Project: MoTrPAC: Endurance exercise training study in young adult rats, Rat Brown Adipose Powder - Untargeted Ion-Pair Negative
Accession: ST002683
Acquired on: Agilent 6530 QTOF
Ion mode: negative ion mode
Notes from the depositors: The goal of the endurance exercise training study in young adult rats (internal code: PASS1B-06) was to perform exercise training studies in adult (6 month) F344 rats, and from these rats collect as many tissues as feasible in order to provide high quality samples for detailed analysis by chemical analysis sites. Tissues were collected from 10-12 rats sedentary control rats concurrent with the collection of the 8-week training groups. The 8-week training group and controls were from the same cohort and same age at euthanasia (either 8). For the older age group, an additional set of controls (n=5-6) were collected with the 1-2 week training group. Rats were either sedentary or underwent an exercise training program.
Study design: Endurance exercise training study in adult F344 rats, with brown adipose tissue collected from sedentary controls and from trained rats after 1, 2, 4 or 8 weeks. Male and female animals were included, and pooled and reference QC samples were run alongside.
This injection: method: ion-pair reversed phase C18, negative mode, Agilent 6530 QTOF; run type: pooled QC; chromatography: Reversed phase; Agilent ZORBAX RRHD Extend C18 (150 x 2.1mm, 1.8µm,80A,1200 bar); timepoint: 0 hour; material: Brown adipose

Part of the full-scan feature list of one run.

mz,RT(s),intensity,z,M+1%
698.951,66,4.4e4,-,-
59.015,66,4.1e4,-,-
714.926,66,4.1e4,-,-
1072.899,66,3.6e4,-,-
878.937,66,3.5e4,1,26
1154.905,66,3.0e4,1,43
1138.929,66,3.0e4,-,-
894.911,66,3.0e4,-,-
960.941,66,2.8e4,-,-
812.905,66,2.7e4,-,-
908.887,66,2.6e4,-,-
697.955,66,2.5e4,-,-
1074.900,66,2.1e4,-,-
502.990,66,2.0e4,-,-
763.986,66,2.0e4,-,-
1088.874,66,1.9e4,-,-
975.923,66,1.8e4,-,-
1140.929,66,1.7e4,-,-
1057.928,66,1.5e4,-,-
730.901,66,1.4e4,-,-
1006.869,66,1.4e4,-,-
893.916,66,1.3e4,-,-
338.979,66,1.1e4,-,-
811.911,66,1.1e4,-,-
1124.954,66,1.1e4,-,-
664.984,68,7.6e4,-,-
485.004,68,7.2e4,-,-
305.023,68,6.9e4,-,-
321.118,68,5.9e4,-,-
567.007,68,5.8e4,-,-
387.027,68,5.0e4,1,15
337.092,68,2.0e4,-,-
419.095,68,1.4e4,-,-
403.121,68,1.3e4,-,-
239.115,70,6.3e4,1,10
649.010,70,4.2e4,-,-
469.030,70,2.8e4,-,-
225.100,70,2.3e4,-,-
551.033,70,1.8e4,-,-
220.119,72,7.7e4,-,-
146.082,73,2.5e4,-,-
104.035,73,1.8e4,-,-
179.056,73,1.7e4,-,-
145.062,74,6.5e4,-,-
285.113,74,3.0e4,-,-
316.117,74,2.5e4,-,-
214.048,74,1.6e4,-,-
402.165,74,1.5e4,-,-
242.080,74,1.2e4,-,-
381.111,75,9.3e4,1,12
410.128,75,8.6e4,1,16
660.157,75,5.5e4,1,23
910.187,75,3.6e4,1,23
785.172,75,3.5e4,-,-
1035.202,75,2.6e4,-,-
1160.216,75,2.3e4,1,42
917.260,75,1.9e4,1,31
667.231,75,1.9e4,-,-
1042.275,75,1.8e4,-,-
1167.289,75,1.4e4,-,-
535.143,75,1.2e4,-,-
499.052,76,1.6e5,1,14
874.097,76,1.4e5,1,26
749.082,76,1.3e5,1,22
624.067,76,1.1e5,1,16
999.111,76,1.1e5,-,-
631.138,76,4.9e4,-,-
756.153,76,4.7e4,-,-
881.166,76,4.5e4,-,-
1131.197,76,4.3e4,-,-
1001.109,76,4.1e4,-,-
1006.182,76,4.0e4,-,-
1133.196,76,1.9e4,-,-
839.123,76,1.6e4,-,-
964.137,76,1.5e4,-,-
883.164,76,1.3e4,-,-
1008.180,76,1.2e4,-,-
589.094,76,1.1e4,-,-
758.151,76,1.0e4,-,-
124.008,77,3.3e5,1,3
249.022,77,2.0e5,1,8
1005.166,77,3.9e4,-,-
1130.180,77,3.3e4,-,-
79.958,77,3.0e4,-,-
374.037,77,1.6e4,1,12
630.122,78,1.0e5,-,-
880.152,78,6.3e4,-,-
755.137,78,6.2e4,-,-
886.206,78,6.1e4,1,42
762.205,78,1.7e4,-,-
364.093,78,1.6e4,1,15
507.107,78,1.5e4,-,-
505.107,79,9.4e4,-,-
636.176,79,8.9e4,1,28
511.161,79,6.7e4,1,18
892.260,79,4.3e4,1,36
761.190,79,2.9e4,-,-
380.092,79,2.9e4,-,-
898.314,79,2.2e4,-,-
767.245,79,1.7e4,-,-
